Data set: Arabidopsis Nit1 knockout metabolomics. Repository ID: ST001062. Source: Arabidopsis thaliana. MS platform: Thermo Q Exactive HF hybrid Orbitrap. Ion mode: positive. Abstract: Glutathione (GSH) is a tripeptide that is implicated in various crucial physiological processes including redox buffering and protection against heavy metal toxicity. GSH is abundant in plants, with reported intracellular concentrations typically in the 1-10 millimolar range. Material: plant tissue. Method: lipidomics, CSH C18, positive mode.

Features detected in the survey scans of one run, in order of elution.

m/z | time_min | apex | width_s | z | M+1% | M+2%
333.243 | 4.29 | 3.3e6 | 2 | - | - | -
304.213 | 4.29 | 2.5e6 | 4 | - | - | -
800.527 | 4.29 | 6.3e5 | 4 | - | - | -
757.524 | 4.29 | 3.4e6 | 2 | 1 | 67 | -
153.372 | 4.29 | 2.3e6 | 3 | - | - | -
153.619 | 4.29 | 1.3e6 | 3 | - | - | -
153.622 | 4.29 | 9.2e5 | 3 | - | - | -
531.407 | 4.29 | 4.7e5 | 2 | - | - | -
630.509 | 4.30 | 3.6e6 | 3 | - | - | -
819.572 | 4.30 | 3.4e6 | 5 | - | - | -
543.405 | 4.30 | 1.9e6 | 3 | - | - | -
954.617 | 4.30 | 1.6e6 | 2 | - | - | -
799.526 | 4.31 | 3.9e6 | 4 | - | - | -
862.641 | 4.31 | 2.2e6 | 3 | 1 | 64 | -
417.316 | 4.31 | 2.8e6 | 2 | 1 | 25 | -
425.802 | 4.32 | 3.5e6 | 2 | 2 | 45 | -
143.369 | 4.32 | 1.2e6 | 3 | - | - | -
143.373 | 4.32 | 6.9e5 | 2 | - | - | -
217.089 | 4.33 | 9.4e5 | 11 | - | - | -
767.485 | 4.33 | 2.3e6 | 2 | 1 | 43 | -
190.629 | 4.33 | 1.2e6 | 2 | - | - | -
790.562 | 4.34 | 3.2e6 | 2 | 1 | 45 | -
857.517 | 4.34 | 1.2e6 | 2 | - | - | -
190.634 | 4.34 | 7.7e5 | 2 | - | - | -
569.435 | 4.34 | 6.4e5 | 2 | - | - | -
143.873 | 4.35 | 9.8e5 | 2 | - | - | -
213.136 | 4.35 | 8.3e5 | 2 | - | - | -
909.538 | 4.35 | 7.5e5 | 3 | 1 | 33 | -
961.588 | 4.35 | 5.3e5 | 1 | - | - | -
201.639 | 4.35 | 5.2e5 | 2 | - | - | -
597.488 | 4.35 | 3.0e6 | 3 | - | - | -
445.368 | 4.35 | 1.1e6 | 2 | - | - | -
216.095 | 4.35 | 8.9e5 | 10 | - | - | -
447.348 | 4.35 | 8.7e5 | 3 | 1 | 24 | -
143.877 | 4.35 | 7.1e5 | 2 | - | - | -
233.112 | 4.35 | 6.9e5 | 10 | - | - | -
376.342 | 4.35 | 5.6e5 | 3 | - | - | -
213.142 | 4.35 | 5.3e5 | 3 | - | - | -
185.130 | 4.35 | 4.7e5 | 3 | - | - | -
144.125 | 4.35 | 3.6e5 | 2 | - | - | -
141.001 | 4.36 | 4.0e6 | 16 | - | - | -
232.120 | 4.36 | 1.4e6 | 15 | - | - | -
236.074 | 4.36 | 8.6e5 | 12 | - | - | -
304.209 | 4.36 | 7.8e5 | 5 | - | - | -
215.089 | 4.36 | 7.6e5 | 3 | - | - | -
159.031 | 4.36 | 7.4e5 | 10 | - | - | -
160.023 | 4.37 | 4.8e5 | 3 | - | - | -
184.629 | 4.37 | 3.8e6 | 3 | - | - | -
641.514 | 4.37 | 3.7e6 | 3 | 1 | 46 | -
184.874 | 4.37 | 2.4e6 | 3 | - | - | -
184.880 | 4.37 | 1.6e6 | 3 | - | - | -
598.491 | 4.37 | 1.2e6 | 3 | - | - | -
214.101 | 4.37 | 1.1e6 | 7 | - | - | -
774.565 | 4.37 | 9.5e5 | 3 | - | - | -
462.147 | 4.37 | 6.5e5 | 3 | - | - | -
185.125 | 4.37 | 5.5e5 | 2 | - | - | -
585.452 | 4.37 | 3.8e5 | 4 | - | - | -
716.569 | 4.38 | 3.8e6 | 2 | 1 | 43 | 9
549.488 | 4.38 | 1.3e6 | 3 | 1 | 33 | -
862.573 | 4.38 | 6.9e5 | 2 | - | - | -
786.506 | 4.38 | 6.6e5 | 3 | - | - | -
1010.677 | 4.38 | 5.6e5 | 2 | - | - | -
341.305 | 4.38 | 5.4e5 | 2 | - | - | -
538.220 | 4.38 | 5.1e5 | 2 | - | - | -
554.515 | 4.38 | 4.4e5 | 2 | - | - | -
760.488 | 4.39 | 3.1e6 | 3 | 1 | 47 | 10
822.565 | 4.39 | 3.0e6 | 3 | - | - | -
944.631 | 4.39 | 9.3e5 | 3 | - | - | -
733.549 | 4.39 | 9.0e5 | 3 | - | - | -
925.532 | 4.39 | 7.9e5 | 3 | 1 | 64 | -
702.552 | 4.39 | 4.0e5 | 2 | - | - | -
930.617 | 4.39 | 1.3e6 | 3 | 1 | 53 | -
411.786 | 4.39 | 1.1e6 | 4 | 1 | 17 | -
219.048 | 4.40 | 6.8e5 | 11 | - | - | -
823.568 | 4.41 | 1.6e6 | 3 | 1 | 31 | -
949.587 | 4.41 | 1.5e6 | 3 | 1 | 46 | -
702.508 | 4.41 | 1.1e6 | 3 | 1 | 35 | -
259.148 | 4.41 | 4.2e5 | 6 | - | - | -
182.631 | 4.41 | 4.2e5 | 2 | - | - | -
759.503 | 4.41 | 3.7e5 | 3 | - | - | -
935.572 | 4.41 | 3.6e6 | 2 | 1 | 58 | 19
905.580 | 4.41 | 2.8e6 | 2 | 1 | 51 | 17
785.519 | 4.41 | 2.7e6 | 2 | - | - | -
601.520 | 4.41 | 2.3e6 | 3 | 1 | 42 | 7
878.577 | 4.41 | 1.8e6 | 3 | 1 | 47 | 15
911.573 | 4.41 | 1.8e6 | 2 | 1 | 52 | 22
163.133 | 4.41 | 1.8e6 | 17 | 1 | 10 | -
436.343 | 4.41 | 1.6e6 | 6 | 1 | 31 | -
769.488 | 4.41 | 1.4e6 | 4 | 1 | 44 | -
771.504 | 4.41 | 1.3e6 | 8 | 1 | 45 | -
883.531 | 4.41 | 9.3e5 | 2 | - | - | -
156.113 | 4.41 | 8.9e5 | 10 | - | - | -
861.548 | 4.41 | 7.5e5 | 3 | - | - | -
728.524 | 4.41 | 6.9e5 | 3 | 1 | 41 | -
961.586 | 4.41 | 6.1e5 | 3 | 1 | 55 | -
412.288 | 4.41 | 5.9e5 | 3 | 2 | 31 | -
776.548 | 4.41 | 5.9e5 | 3 | 1 | 33 | -
959.572 | 4.41 | 4.5e5 | 4 | 1 | 62 | -
808.592 | 4.41 | 4.4e5 | 2 | 1 | 48 | -
587.504 | 4.41 | 4.2e5 | 2 | - | - | -
